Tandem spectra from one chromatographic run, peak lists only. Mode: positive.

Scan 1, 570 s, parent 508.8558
# Mass	Height
133.085	88
144.077	50
166.087	51
177.111	100
188.102	21
210.111	15
221.137	29
277.094	14
289.162	20
331.173	15
333.184	31
377.210	33
385.254	18
419.223	18
421.236	26
427.298	17
481.262	31

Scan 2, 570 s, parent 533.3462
# Mass	Height
133.085	4
166.086	8
177.109	4
525.295	4
530.844	7
531.383	15
533.345	100

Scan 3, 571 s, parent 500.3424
# Mass	Height
133.084	97
144.075	90
177.110	100
221.136	56
289.160	54
331.176	44
333.182	46
375.200	64
377.216	67
378.216	52
399.264	51
441.318	56
481.258	42

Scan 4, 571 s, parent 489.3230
# Mass	Height
133.086	4
144.075	2
161.062	1
166.089	1
177.112	2
221.138	1
289.166	1
333.186	2
377.215	3
378.216	1
421.244	1
427.302	1
437.235	1
479.234	1
481.262	2
486.308	1
486.813	1
487.358	3
489.322	100

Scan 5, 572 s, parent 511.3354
# Mass	Height
133.087	4
134.087	2
144.076	5
166.089	4
177.111	5
188.105	2
221.136	2
333.188	4
349.183	2
377.213	2
427.307	2
481.259	2
508.325	2
508.829	3
511.335	100

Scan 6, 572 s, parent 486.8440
# Mass	Height
133.086	98
144.076	100
166.090	28
177.111	85
178.113	25
188.103	26
221.138	27
289.158	32
333.189	65
375.198	28
377.212	66
419.227	24
421.239	21
437.239	25
441.317	19
457.306	23
463.252	24
479.238	23
481.262	69
485.344	45

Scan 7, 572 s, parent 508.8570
# Mass	Height
133.086	95
144.076	89
166.089	78
177.111	88
178.112	45
188.103	44
210.118	46
333.186	100
377.215	51
481.270	48

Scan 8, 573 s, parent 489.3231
# Mass	Height
133.086	4
144.077	4
166.091	3
177.111	3
178.121	1
188.101	2
221.137	2
289.161	2
333.188	4
375.198	1
377.213	2
391.187	1
421.244	2
457.313	1
464.793	1
469.355	1
481.260	3
486.313	3
486.813	4
487.358	5
489.321	100

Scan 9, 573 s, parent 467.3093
# Mass	Height
133.087	3
144.076	1
166.091	2
177.112	4
188.101	1
221.139	2
333.184	2
377.215	2
464.300	5
464.801	5
465.300	2
465.802	3
467.309	100

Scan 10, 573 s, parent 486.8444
# Mass	Height
133.086	80
144.077	57
166.090	81
177.113	84
188.100	34
275.110	38
277.096	29
289.159	57
333.190	100
377.214	55
427.296	38
437.236	31
481.259	71
482.264	28

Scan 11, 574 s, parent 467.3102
# Mass	Height
133.085	3
144.076	3
166.090	2
177.112	2
217.098	1
221.138	2
289.164	3
333.189	3
377.214	2
421.242	1
437.236	2
442.279	2
463.251	1
464.300	5
464.801	3
465.301	2
467.310	100

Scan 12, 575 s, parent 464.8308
# Mass	Height
133.086	70
144.077	53
177.113	100
221.134	65
233.067	37
331.169	66
377.216	49
437.234	31
442.291	61

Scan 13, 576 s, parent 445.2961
# Mass	Height
133.085	6
144.076	6
233.071	8
311.293	9
420.789	4
442.789	17
443.288	8
443.331	10
443.786	5
445.294	100

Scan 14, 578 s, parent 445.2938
# Mass	Height
311.293	14
442.282	20
442.788	26
443.330	25
445.293	100

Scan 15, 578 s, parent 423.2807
# Mass	Height
233.069	64
420.273	56
420.774	98
421.272	73
423.279	100

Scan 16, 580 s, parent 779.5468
# Mass	Height
779.547	100

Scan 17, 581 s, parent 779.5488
# Mass	Height
779.548	100

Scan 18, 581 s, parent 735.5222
# Mass	Height
735.523	100

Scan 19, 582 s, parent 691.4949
# Mass	Height
690.541	1
691.308	1
691.495	100

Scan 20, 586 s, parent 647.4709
# Mass	Height
647.471	100

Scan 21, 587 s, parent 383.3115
# Mass	Height
338.374	11
350.373	4
368.386	14
383.310	100

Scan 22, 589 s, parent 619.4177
# Mass	Height
617.426	7
619.417	100

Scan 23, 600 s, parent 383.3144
# Mass	Height
212.236	1
214.252	6
215.254	1
383.314	100

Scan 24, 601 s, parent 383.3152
# Mass	Height
212.236	1
214.252	9
215.256	2
383.313	100

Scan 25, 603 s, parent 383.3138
# Mass	Height
212.237	3
214.252	28
215.255	6
383.312	100

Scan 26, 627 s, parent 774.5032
# Mass	Height
133.084	9
144.075	8
166.090	5
177.112	7
377.217	6
774.501	100

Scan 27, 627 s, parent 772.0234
# Mass	Height
133.085	100
144.079	44
166.089	80
177.110	93
188.102	58
772.022	55

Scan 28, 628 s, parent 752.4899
# Mass	Height
133.084	7
144.075	4
177.112	6
188.100	3
210.114	4
221.137	6
232.124	5
377.215	3
421.243	4
752.489	100

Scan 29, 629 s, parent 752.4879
# Mass	Height
133.086	5
144.074	5
166.090	4
333.186	5
377.222	4
749.994	3
752.490	100

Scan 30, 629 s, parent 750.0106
# Mass	Height
133.083	100
144.078	83
166.090	62
177.112	70
333.186	60

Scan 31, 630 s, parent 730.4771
# Mass	Height
133.087	4
144.076	7
166.088	3
177.112	7
188.103	4
210.110	4
221.136	4
289.163	5
333.184	4
377.213	4
730.475	100

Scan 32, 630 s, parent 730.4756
# Mass	Height
133.089	4
144.077	6
166.089	4
177.111	6
210.116	4
331.163	2
377.216	3
421.240	3
701.414	3
730.475	100

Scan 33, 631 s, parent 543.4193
# Mass	Height
283.266	3
543.421	100

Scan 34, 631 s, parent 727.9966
# Mass	Height
133.086	65
144.077	44
166.089	78
177.108	100
188.099	81
232.124	57
331.173	45
377.216	48
463.247	39

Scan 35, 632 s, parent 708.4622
# Mass	Height
133.086	3
144.076	3
166.091	3
177.110	4
188.102	2
221.136	2
333.186	3
334.193	2
377.203	2
421.236	3
708.460	100

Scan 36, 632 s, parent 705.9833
# Mass	Height
124.081	35
133.085	100
144.074	86
166.090	68
177.112	71
188.102	36
221.134	36
232.128	35
333.185	64
377.215	37
391.185	36
421.243	30

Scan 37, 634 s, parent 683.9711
# Mass	Height
124.079	30
133.085	100
144.077	83
146.091	30
166.092	65
177.112	92
188.102	76
210.111	24
221.138	43
232.123	29
265.164	23
377.218	48
421.236	33
469.346	22
551.305	26
657.367	28

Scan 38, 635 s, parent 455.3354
# Mass	Height
454.499	3
455.335	100
455.364	92

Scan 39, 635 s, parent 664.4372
# Mass	Height
133.086	4
144.078	7
166.089	2
177.112	5
188.101	2
221.136	3
232.135	2
333.187	2
375.203	3
377.213	2
421.244	2
457.316	2
485.345	2
657.361	2
664.436	100

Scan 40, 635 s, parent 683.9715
# Mass	Height
124.080	28
133.087	37
144.077	100
166.091	24
177.111	25
188.103	37
333.192	30
377.210	23
443.290	24
455.346	24

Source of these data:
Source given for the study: Homo sapiens
MS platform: maXis
Preparation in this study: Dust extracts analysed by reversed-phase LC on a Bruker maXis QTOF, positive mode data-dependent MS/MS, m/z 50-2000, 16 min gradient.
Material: child mattress dust
Health: no asthma
Dataset: Mattress Dust
Accession: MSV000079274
